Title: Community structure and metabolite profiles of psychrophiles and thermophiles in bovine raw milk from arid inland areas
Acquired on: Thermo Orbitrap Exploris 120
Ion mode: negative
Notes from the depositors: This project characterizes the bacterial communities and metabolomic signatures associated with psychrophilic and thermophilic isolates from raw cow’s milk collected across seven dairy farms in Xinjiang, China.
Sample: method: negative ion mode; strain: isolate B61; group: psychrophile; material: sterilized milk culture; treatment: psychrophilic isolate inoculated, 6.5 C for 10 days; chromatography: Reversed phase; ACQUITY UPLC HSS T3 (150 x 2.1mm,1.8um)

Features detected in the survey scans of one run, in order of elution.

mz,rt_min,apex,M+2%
294.9827,4.31,2.9e4,-
209.1550,4.31,2.6e4,-
253.1450,4.32,8.1e4,-
341.2451,4.32,3.6e4,-
106.0413,4.32,2.3e4,-
464.9479,4.32,1.7e4,-
193.0870,4.32,1.5e4,-
241.1449,4.32,2.7e4,-
284.1873,4.32,2.0e4,-
417.0027,4.32,1.7e4,-
424.9890,4.32,1.5e4,-
101.0247,4.33,1.0e5,-
469.1877,4.34,1.3e4,-
329.2339,4.35,3.1e4,-
400.9990,4.35,1.7e4,-
291.9275,4.36,4.6e4,-
459.0841,4.36,4.3e4,-
143.9018,4.36,2.1e4,-
533.2248,4.36,6.4e4,-
535.0681,4.36,5.6e4,-
187.1342,4.36,1.6e4,-
327.1819,4.37,1.4e4,-
194.8970,4.38,1.6e4,-
303.1454,4.39,1.3e5,-
403.0706,4.39,3.8e4,-
201.0771,4.39,1.3e4,-
185.0822,4.39,1.0e5,-
157.0872,4.39,1.9e4,-
385.1329,4.40,7.4e4,10
294.9827,4.40,3.5e4,-
353.1952,4.40,2.7e4,-
377.0673,4.40,2.1e4,-
415.1651,4.40,1.9e4,-
211.0466,4.40,1.5e4,-
101.0247,4.40,1.0e5,-
321.1843,4.40,2.3e4,-
230.9866,4.41,2.8e4,-
180.0316,4.41,2.1e4,-
400.0466,4.42,1.4e4,-
352.0373,4.42,1.3e4,-
227.1655,4.43,1.5e4,-
583.3612,4.45,4.2e4,-
277.1449,4.45,1.5e4,-
185.1186,4.45,1.5e4,-
111.0203,4.46,6.3e4,-
345.0839,4.46,2.6e4,-
225.1499,4.46,2.4e4,-
326.0189,4.46,2.0e4,-
144.0457,4.47,4.1e4,-
223.0287,4.47,3.2e4,-
295.1555,4.47,1.7e4,-
344.2187,4.47,1.4e4,-
288.0442,4.48,6.7e4,-
404.9807,4.48,6.5e4,20
343.2127,4.48,2.1e4,-
221.0822,4.48,1.5e4,-
193.0909,4.48,1.3e4,-
325.0185,4.48,1.1e5,-
100.9339,4.48,9.4e4,-
252.0736,4.48,2.5e4,-
351.0406,4.48,2.4e4,-
194.9175,4.48,2.4e4,-
289.0413,4.49,4.7e4,-
213.1135,4.49,1.8e4,-
386.9701,4.49,1.9e5,20
124.0407,4.49,4.2e4,-
213.0561,4.49,3.2e4,-
143.0353,4.49,2.1e4,-
211.1343,4.49,1.3e4,-
350.0404,4.50,1.3e5,-
219.9842,4.50,1.5e4,-
642.0936,4.50,1.4e4,-
236.9795,4.51,4.9e4,-
238.0724,4.51,1.6e4,-
539.1486,4.52,2.5e4,-
194.9170,4.52,2.3e4,-
273.0442,4.52,1.6e4,-
508.9550,4.52,1.5e4,-
129.0559,4.52,9.6e4,-
344.9793,4.52,4.4e4,-
280.9834,4.52,2.3e4,-
523.0969,4.53,6.4e4,-
102.9338,4.53,2.1e4,-
129.0559,4.54,9.5e4,-
309.1714,4.55,3.1e4,-
285.1349,4.56,3.2e4,-
209.0858,4.56,1.5e4,-
361.0360,4.56,3.0e4,-
351.0184,4.56,2.1e4,-
619.2622,4.57,8.6e4,-
271.1920,4.57,4.1e4,-
279.1606,4.57,1.6e4,-
211.0616,4.57,1.3e4,-
329.2340,4.57,3.2e4,-
313.1484,4.58,1.4e4,-
194.9018,4.58,6.2e4,-
129.0560,4.59,1.0e5,-
179.0353,4.59,5.3e4,-
379.0769,4.59,1.5e4,-
241.1449,4.59,2.5e4,-
441.1564,4.59,1.4e4,-
269.0858,4.60,7.6e4,-
298.2030,4.60,1.3e4,-
100.9339,4.60,1.2e5,-
151.0404,4.60,4.6e4,-
182.9889,4.60,1.9e4,-
116.9232,4.60,1.5e4,-
315.0215,4.61,2.4e4,-
246.9057,4.62,2.1e4,-
244.9087,4.62,1.8e4,-
301.0360,4.62,1.4e4,-
348.2394,4.62,3.0e4,-
309.1714,4.63,9.1e4,-
223.0288,4.63,5.0e4,-
335.0530,4.63,3.8e4,-
241.0396,4.63,1.4e4,-
593.1317,4.64,1.9e4,-
129.0560,4.64,1.0e5,-
325.1692,4.64,1.6e4,-
130.0876,4.65,9.2e4,-
255.1606,4.65,1.7e4,-
196.9845,4.65,5.1e4,-
209.1186,4.65,2.1e4,-
421.1876,4.65,1.5e4,-
100.9339,4.66,1.5e5,-
118.9271,4.66,5.6e4,-
261.1171,4.66,3.9e4,-
246.8868,4.66,2.4e4,-
215.1657,4.66,1.4e4,-
383.0207,4.66,1.4e4,-
116.9339,4.67,1.3e4,-
194.9171,4.67,3.5e4,-
587.1102,4.68,7.0e4,-
311.0753,4.68,2.4e4,-
320.0428,4.68,2.2e4,-
285.1267,4.68,1.8e4,-
439.1768,4.69,1.8e4,-
100.9339,4.69,1.5e5,-
255.0797,4.69,2.4e4,-
194.9175,4.70,2.7e4,-
150.0022,4.70,1.4e4,-
545.0648,4.70,2.4e4,-
102.9338,4.70,1.7e4,-
309.1713,4.71,1.6e5,-
130.0876,4.71,9.2e4,-
394.9760,4.71,3.0e4,-
409.0966,4.71,2.5e4,-
104.9293,4.71,1.5e4,-
237.9702,4.71,1.4e4,-
269.1317,4.71,7.6e4,-
423.1343,4.71,4.5e4,-
138.9709,4.71,1.4e4,-
326.9272,4.71,1.3e4,-
220.1464,4.72,7.5e4,-
411.1125,4.72,4.7e4,-
270.2080,4.72,3.9e4,-
441.1066,4.72,2.4e4,-
351.1349,4.72,2.3e4,-
411.1487,4.72,2.0e4,-
378.1538,4.72,1.6e4,-
299.0270,4.72,1.5e4,-
143.0716,4.72,1.4e4,-
361.1638,4.72,8.1e4,-
587.3604,4.72,6.6e4,-
467.1423,4.72,3.4e4,-
433.0944,4.72,1.9e4,-
407.1567,4.72,1.8e4,-
503.2516,4.72,1.8e4,-
369.1955,4.72,1.4e4,-
129.0560,4.73,1.1e5,-
130.0876,4.73,9.2e4,-
111.0203,4.73,6.2e4,-
467.2297,4.73,5.0e4,-
113.0247,4.73,2.9e4,-
391.1074,4.73,2.7e4,-
353.0140,4.73,2.0e4,-
347.1996,4.73,1.8e4,-
111.0090,4.73,1.4e4,-
328.1673,4.73,1.4e4,-
272.9808,4.73,1.3e4,-
365.1642,4.73,2.2e4,-
102.9337,4.73,1.9e4,-
341.0459,4.73,1.5e4,-
200.9866,4.74,1.5e4,-
454.8830,4.74,1.4e4,-
335.0474,4.74,1.4e4,-
314.8963,4.74,1.3e4,-
100.9339,4.74,1.8e5,-
327.1642,4.74,5.4e4,-
209.0673,4.75,8.8e4,-
369.2407,4.75,1.6e4,-
501.1847,4.75,1.8e4,-
229.1813,4.75,1.5e4,-
705.2992,4.76,8.7e4,-
130.0512,4.76,1.9e4,-
116.9335,4.76,1.4e4,-
327.2183,4.77,1.9e4,-
299.0990,4.77,1.8e4,-
267.0734,4.78,4.4e4,-
310.9894,4.78,4.1e4,-
303.0040,4.78,1.8e4,-
354.9577,4.78,1.6e4,-
351.9578,4.78,1.4e4,-
238.0725,4.78,2.5e4,-
295.1556,4.78,2.1e4,-
387.9790,4.79,3.8e4,-
206.1552,4.79,2.2e4,-
221.0318,4.79,2.2e4,-
313.1485,4.79,1.8e4,-
587.1096,4.79,1.8e4,-
573.2355,4.79,1.7e4,-
193.9112,4.79,1.5e4,-
277.1450,4.79,1.6e5,-
283.1015,4.79,7.3e4,-
443.0892,4.79,3.6e4,-
325.1485,4.79,3.3e4,-
129.0560,4.80,1.1e5,-
130.0876,4.80,9.8e4,-
309.9923,4.80,9.2e4,-
255.0796,4.80,2.3e4,-
543.0147,4.80,1.9e4,-
102.9338,4.80,1.8e4,-
377.0704,4.80,1.5e4,-
211.0986,4.80,1.5e4,-
597.0452,4.80,1.3e4,-
239.0677,4.80,1.1e5,-
348.9715,4.80,2.5e4,-
409.1300,4.80,2.0e4,-
432.9759,4.80,1.8e4,-
506.0851,4.80,1.5e4,-
290.8943,4.80,1.5e4,-
595.3728,4.81,1.6e4,-
481.1086,4.81,1.3e4,-
651.1226,4.81,8.1e4,-
118.9271,4.81,7.2e4,-
429.9811,4.81,2.5e4,-
529.1267,4.81,1.7e4,-
425.0542,4.81,1.6e4,-
256.0733,4.82,1.3e5,-
430.9774,4.82,1.0e5,-
333.0231,4.82,4.1e4,-
283.1109,4.82,2.4e4,-
306.9985,4.82,2.2e4,-
286.9766,4.82,1.8e4,-
427.0516,4.82,1.5e4,-
573.1588,4.82,1.3e4,-
352.9999,4.82,1.8e4,-
426.9686,4.82,1.3e4,-
257.0698,4.83,1.1e5,-
245.0441,4.83,2.8e4,-
373.0078,4.83,1.3e4,-
425.1038,4.84,3.2e4,-
251.1657,4.84,1.5e4,-
284.2681,4.84,1.4e4,-
285.2077,4.84,1.3e5,-
329.2340,4.84,3.6e4,-
197.9033,4.84,2.5e4,-
539.1459,4.85,4.2e4,-
257.0774,4.85,3.2e4,-
387.1486,4.85,2.2e4,-
194.8972,4.85,2.1e4,-
497.0902,4.85,2.1e4,-
323.2002,4.85,1.9e4,-
508.9549,4.85,1.7e4,-
351.1849,4.85,1.6e4,-
198.9887,4.86,1.4e4,-
385.1330,4.86,1.3e4,-
176.8952,4.86,3.8e4,-
194.8943,4.86,3.1e4,-
215.1656,4.86,1.6e4,-
305.1764,4.86,1.3e4,-
325.1487,4.86,1.3e4,-
427.2344,4.87,1.7e4,-
271.0618,4.87,1.5e4,-
355.2494,4.87,1.5e4,-
444.9736,4.88,3.4e4,-
223.1342,4.88,1.5e4,-
541.1618,4.88,1.8e4,-
905.4922,4.88,1.5e4,-
263.1293,4.89,1.1e5,-
327.1641,4.89,4.4e4,-
477.0625,4.89,2.2e4,-
416.9601,4.89,1.5e4,-
401.0673,4.89,1.4e4,-
380.0330,4.89,1.5e4,-
299.0269,4.90,1.7e4,-
417.3229,4.90,1.5e4,-
341.1795,4.90,6.5e4,-
269.1221,4.90,1.5e4,-
313.2390,4.91,1.0e5,-
311.1870,4.91,1.7e4,-
110.0250,4.91,1.4e4,-
159.9795,4.91,1.3e4,-
474.9676,4.92,1.1e5,-
331.1049,4.92,6.3e4,-
651.1223,4.92,2.0e4,-
177.0560,4.92,1.7e4,-
202.0511,4.92,1.6e4,-
249.1500,4.92,1.5e4,-
715.1349,4.93,5.1e4,-
213.0958,4.93,4.2e4,-
374.2552,4.93,3.4e4,-
309.1719,4.93,1.3e4,-
791.3358,4.93,7.1e4,-
164.9275,4.93,1.9e4,-
350.9681,4.93,1.5e4,-
285.2077,4.94,7.2e4,-
316.0179,4.94,5.9e4,-
277.1450,4.94,9.7e4,-
114.9348,4.94,9.6e4,-
545.1217,4.95,2.9e4,-
212.0567,4.95,2.2e4,-
116.9230,4.95,1.4e4,-
593.1394,4.96,2.7e4,-
351.1847,4.96,2.1e4,-
180.0306,4.96,1.4e4,-
327.1641,4.97,4.2e4,-
314.9394,4.97,1.1e5,92
507.1026,4.97,7.8e4,-
623.2409,4.97,4.9e4,-
339.1639,4.97,4.0e4,-
318.9334,4.97,3.9e4,-
165.0561,4.97,2.9e4,-
607.0282,4.97,2.9e4,-
570.0981,4.97,2.2e4,-
411.0739,4.97,2.0e4,-
298.8802,4.97,1.4e4,-
129.0559,4.98,1.1e5,-
118.9271,4.98,6.1e4,-
425.1976,4.98,1.8e4,-
659.2178,4.98,1.7e4,-
297.1172,4.98,5.6e4,-
439.2132,4.98,3.6e4,-
741.1776,4.98,1.5e4,-
340.9585,4.99,1.5e4,-
251.1657,4.99,2.9e4,-
371.0200,4.99,1.9e4,-
102.9571,4.99,1.5e4,-
164.0356,4.99,1.4e4,-
355.1951,5.00,5.2e4,-
440.2166,5.00,1.5e4,-
415.0464,5.01,6.6e4,-
297.1629,5.01,3.9e4,-
309.2078,5.01,1.9e4,-
267.1606,5.01,1.6e4,-
371.2444,5.01,1.3e4,-
386.9228,5.02,2.2e4,-
388.9198,5.02,3.1e4,-
297.2077,5.02,3.0e4,-
194.9177,5.02,2.6e4,-
390.9164,5.02,1.6e4,-
129.0559,5.03,9.6e4,-
118.9271,5.03,6.3e4,-
779.1475,5.03,5.0e4,-
471.0398,5.03,2.1e4,-
469.3654,5.03,1.3e4,-
348.9002,5.04,1.9e5,-
152.0356,5.04,1.1e5,-
421.1662,5.04,2.3e4,-
315.2546,5.04,2.1e4,-
379.2135,5.04,1.9e4,-
102.9338,5.04,1.5e4,-
354.8912,5.04,3.0e4,-
494.9705,5.04,2.2e4,-
335.2232,5.04,1.6e4,-
387.0514,5.05,1.8e4,-
215.1290,5.05,1.3e4,-
312.2268,5.05,1.3e4,-
385.0358,5.06,7.2e4,-
291.1607,5.06,2.9e4,-
715.1346,5.06,1.8e4,-
338.7957,5.06,1.3e4,-
341.1794,5.06,6.4e4,-
186.1139,5.06,2.0e4,-
158.0097,5.06,1.3e4,-
382.1332,5.07,5.9e4,-
194.9177,5.07,2.6e4,-
161.0360,5.07,1.9e4,-
319.1920,5.07,1.5e4,-
300.9662,5.07,3.5e4,-
322.0275,5.07,1.4e4,-
257.0350,5.08,4.0e4,-
315.0404,5.08,3.3e4,-
243.1970,5.08,2.5e4,-
345.0506,5.08,1.7e4,-
299.2233,5.08,1.4e4,-
249.1500,5.08,1.2e5,-
263.1657,5.08,8.9e4,-
425.1976,5.09,1.7e5,-
657.1516,5.09,3.5e4,-
609.1340,5.09,5.7e4,-
413.0671,5.09,5.6e4,-
517.0576,5.09,2.2e4,-
324.0227,5.09,1.3e4,-
130.0876,5.10,9.5e4,-
431.3382,5.10,3.7e4,-
361.0813,5.10,1.4e4,-
877.3727,5.10,5.2e4,-
215.0331,5.10,1.5e4,-
275.0930,5.11,2.4e4,-
